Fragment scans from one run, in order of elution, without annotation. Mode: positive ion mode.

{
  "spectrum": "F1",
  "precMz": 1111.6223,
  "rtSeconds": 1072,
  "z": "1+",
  "mass": [95.0857, 107.0854, 123.1171, 267.2110, 309.2571, 321.2573, 419.3307, 437.3428, 517.2984],
  "i": [4, 4, 8, 5, 23, 4, 5, 13, 100]
}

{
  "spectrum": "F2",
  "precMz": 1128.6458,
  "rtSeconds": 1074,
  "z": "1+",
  "mass": [163.1481, 211.1476, 267.2106, 277.1953, 295.2061, 309.2575, 375.3054, 393.1728, 401.3210, 419.3311, 437.3422, 517.2986],
  "i": [8, 8, 16, 6, 9, 8, 7, 8, 10, 31, 22, 100]
}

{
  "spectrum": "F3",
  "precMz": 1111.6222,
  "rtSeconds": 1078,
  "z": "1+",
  "mass": [123.1168, 267.2109, 309.2575, 419.3319, 437.3417, 517.2984],
  "i": [6, 6, 21, 4, 14, 100]
}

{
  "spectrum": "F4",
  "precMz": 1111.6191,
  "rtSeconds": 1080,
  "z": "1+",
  "mass": [95.0855, 123.1171, 267.2116, 309.2579, 401.3192, 419.3311, 437.3433, 517.2985],
  "i": [4, 7, 5, 23, 5, 4, 12, 100]
}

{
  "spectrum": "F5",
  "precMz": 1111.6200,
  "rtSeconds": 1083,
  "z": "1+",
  "mass": [107.0856, 123.1170, 267.2112, 309.2573, 401.3210, 419.3306, 437.3417, 517.2986],
  "i": [5, 5, 5, 19, 5, 5, 11, 100]
}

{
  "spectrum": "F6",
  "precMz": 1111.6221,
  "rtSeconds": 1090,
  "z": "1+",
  "mass": [123.1169, 309.2566, 335.2731, 437.3420, 517.2983],
  "i": [9, 21, 6, 12, 100]
}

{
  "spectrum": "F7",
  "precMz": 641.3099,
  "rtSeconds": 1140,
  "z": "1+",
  "mass": [142.9386, 521.3586, 641.3101],
  "i": [100, 12, 26]
}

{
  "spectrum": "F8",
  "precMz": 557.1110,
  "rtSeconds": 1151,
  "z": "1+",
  "mass": [89.0596, 285.0752, 469.0885, 470.0962, 496.0793, 497.0838, 510.0545, 511.0616, 513.1201, 524.0681, 525.0809, 526.0925, 539.0973, 557.1039],
  "i": [4, 29, 4, 3, 39, 7, 15, 12, 16, 11, 40, 36, 71, 100]
}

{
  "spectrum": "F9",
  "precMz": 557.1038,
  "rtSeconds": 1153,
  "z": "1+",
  "mass": [91.0575, 255.0650, 285.0756, 357.0679, 358.0694, 496.0791, 510.0536, 511.0558, 513.1180, 524.0715, 525.0822, 526.0939, 539.0972, 557.1066],
  "i": [10, 9, 88, 9, 13, 36, 14, 10, 12, 10, 46, 30, 60, 100]
}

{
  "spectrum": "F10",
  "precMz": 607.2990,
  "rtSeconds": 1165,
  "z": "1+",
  "mass": [90.9768, 142.9386, 539.3715, 557.3790],
  "i": [16, 100, 27, 13]
}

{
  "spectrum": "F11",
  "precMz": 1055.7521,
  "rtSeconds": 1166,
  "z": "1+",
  "mass": [479.3500, 539.3707, 557.3812],
  "i": [13, 100, 56]
}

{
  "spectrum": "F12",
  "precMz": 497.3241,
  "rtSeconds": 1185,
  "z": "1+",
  "mass": [342.7148, 371.3816, 405.1653, 465.2984, 497.3234],
  "i": [1, 1, 1, 18, 100]
}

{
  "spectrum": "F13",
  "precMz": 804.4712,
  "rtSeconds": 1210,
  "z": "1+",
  "mass": [124.9376, 142.9483, 184.0739, 437.2037, 461.2039, 717.4445, 804.4766],
  "i": [31, 18, 24, 27, 65, 100, 15]
}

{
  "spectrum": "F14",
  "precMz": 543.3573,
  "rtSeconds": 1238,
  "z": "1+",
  "mass": [109.9455, 134.9818, 157.9146, 174.8020, 238.8330, 272.0682, 431.3658, 463.1243, 543.3573],
  "i": [5, 69, 5, 5, 5, 100, 5, 5, 68]
}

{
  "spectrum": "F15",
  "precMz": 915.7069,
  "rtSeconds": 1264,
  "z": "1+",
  "mass": [81.0702, 95.0856, 197.0810, 317.2087, 635.4630, 915.7057],
  "i": [11, 14, 26, 41, 30, 100]
}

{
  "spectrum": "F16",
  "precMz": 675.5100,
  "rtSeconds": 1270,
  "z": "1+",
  "mass": [207.0994, 223.1309, 263.1256, 339.2904, 545.3814, 657.5069, 675.5161],
  "i": [15, 7, 8, 5, 100, 13, 34]
}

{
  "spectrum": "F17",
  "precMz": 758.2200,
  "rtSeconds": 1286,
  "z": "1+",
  "mass": [91.0575, 149.0451, 167.0557, 225.0431, 239.0956, 281.0512, 285.0095, 299.0619, 344.9772, 355.0706, 359.0290, 415.0369, 429.0888],
  "i": [41, 14, 36, 23, 31, 10, 4, 100, 28, 19, 45, 14, 15]
}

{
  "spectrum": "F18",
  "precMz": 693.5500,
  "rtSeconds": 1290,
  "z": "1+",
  "mass": [369.2432, 397.2755, 427.1451, 543.6268, 678.7703, 693.5477],
  "i": [65, 58, 6, 6, 6, 100]
}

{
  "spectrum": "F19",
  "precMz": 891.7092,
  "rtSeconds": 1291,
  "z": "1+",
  "mass": [81.0700, 95.0856, 109.1015, 204.0896, 240.0423, 259.2653, 286.1591, 317.2090, 544.1301, 611.4620, 891.7063],
  "i": [6, 11, 9, 7, 6, 7, 5, 10, 7, 12, 100]
}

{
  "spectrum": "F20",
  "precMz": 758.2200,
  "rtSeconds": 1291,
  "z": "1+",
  "mass": [91.0575, 149.0452, 167.0556, 225.0434, 239.0947, 281.0512, 285.0092, 299.0614, 342.9973, 344.9775, 355.0716, 359.0289, 415.0372, 429.0884],
  "i": [36, 16, 34, 17, 25, 11, 9, 100, 6, 14, 14, 41, 11, 14]
}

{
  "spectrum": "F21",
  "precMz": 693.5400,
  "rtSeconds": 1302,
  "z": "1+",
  "mass": [159.1711, 244.8797, 250.0860, 302.6985, 353.2502, 369.2425, 395.3340, 396.3346, 397.2749, 693.5466],
  "i": [4, 4, 4, 4, 4, 51, 5, 9, 52, 100]
}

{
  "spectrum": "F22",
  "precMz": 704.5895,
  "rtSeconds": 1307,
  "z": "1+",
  "mass": [85.1013, 97.1013, 102.9849, 120.9955, 193.0166, 211.0273],
  "i": [8, 5, 26, 100, 21, 10]
}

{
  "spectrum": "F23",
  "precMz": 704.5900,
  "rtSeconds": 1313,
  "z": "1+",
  "mass": [85.1014, 102.9849, 120.9955, 193.0166, 211.0272],
  "i": [8, 30, 100, 19, 7]
}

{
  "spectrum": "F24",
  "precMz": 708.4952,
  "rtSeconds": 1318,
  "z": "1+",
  "mass": [157.1015, 327.0778, 375.3050, 377.3201, 378.3242, 383.1409, 393.3161, 439.2038, 495.2665, 551.3282, 607.3920, 663.4526],
  "i": [5, 14, 10, 10, 9, 34, 14, 74, 100, 60, 56, 46]
}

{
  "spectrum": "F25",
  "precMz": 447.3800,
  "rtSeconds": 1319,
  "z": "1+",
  "mass": [137.0597, 139.0754, 151.0755, 167.0704, 177.0910, 191.1067, 429.3723, 447.3843],
  "i": [4, 35, 8, 100, 14, 11, 11, 14]
}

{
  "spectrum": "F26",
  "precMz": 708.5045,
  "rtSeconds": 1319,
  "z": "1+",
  "mass": [327.0779, 377.3203, 378.3248, 383.1407, 393.3168, 439.2036, 495.2658, 551.3286, 607.3914, 663.4544],
  "i": [9, 7, 6, 26, 8, 50, 100, 57, 65, 51]
}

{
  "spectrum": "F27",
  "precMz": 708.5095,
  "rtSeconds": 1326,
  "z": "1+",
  "mass": [327.0780, 383.1411, 439.2035, 495.2660, 551.3284, 607.3911, 663.4546],
  "i": [10, 28, 54, 100, 55, 56, 46]
}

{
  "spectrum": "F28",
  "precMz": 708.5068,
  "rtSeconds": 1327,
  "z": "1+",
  "mass": [327.0774, 375.3047, 377.3208, 378.3248, 379.3286, 383.1403, 439.2035, 495.2660, 551.3282, 607.3917, 663.4533],
  "i": [10, 5, 9, 11, 9, 29, 52, 100, 51, 57, 45]
}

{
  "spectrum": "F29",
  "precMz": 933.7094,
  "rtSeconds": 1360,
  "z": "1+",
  "mass": [79.0544, 81.0701, 95.0856, 107.0857, 137.0485, 149.0644, 174.0143, 335.2200, 337.2370, 627.9150, 653.4697, 805.5964, 845.6285, 933.7118],
  "i": [8, 8, 18, 7, 5, 5, 5, 11, 6, 6, 17, 10, 9, 100]
}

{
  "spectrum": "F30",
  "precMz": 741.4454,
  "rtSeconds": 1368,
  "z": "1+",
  "mass": [124.9375, 142.9484, 358.8921, 461.2036, 741.4455],
  "i": [25, 13, 3, 75, 100]
}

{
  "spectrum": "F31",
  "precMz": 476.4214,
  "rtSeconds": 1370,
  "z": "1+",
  "mass": [136.0518, 139.0751, 153.0545, 167.0704, 168.0782, 476.4224],
  "i": [8, 8, 23, 27, 94, 100]
}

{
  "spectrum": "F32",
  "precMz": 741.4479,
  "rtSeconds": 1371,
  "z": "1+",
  "mass": [124.9377, 142.9481, 461.2034, 622.0151, 741.4440],
  "i": [30, 17, 94, 4, 100]
}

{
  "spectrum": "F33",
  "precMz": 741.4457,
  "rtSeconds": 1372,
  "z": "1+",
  "mass": [124.9376, 142.9481, 461.2046, 741.4442],
  "i": [35, 20, 91, 100]
}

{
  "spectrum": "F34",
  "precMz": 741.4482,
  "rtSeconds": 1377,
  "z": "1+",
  "mass": [81.0700, 124.9373, 142.9480, 315.2308, 316.2357, 461.2038, 741.4451],
  "i": [4, 23, 11, 5, 4, 79, 100]
}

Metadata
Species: Fusarium culmorum
MS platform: Q-Exactive
Preparation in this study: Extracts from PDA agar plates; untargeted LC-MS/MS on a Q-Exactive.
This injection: medium: PDA agar; treatment: monoculture
Title: Fusarium - Serratia Interaction
Repository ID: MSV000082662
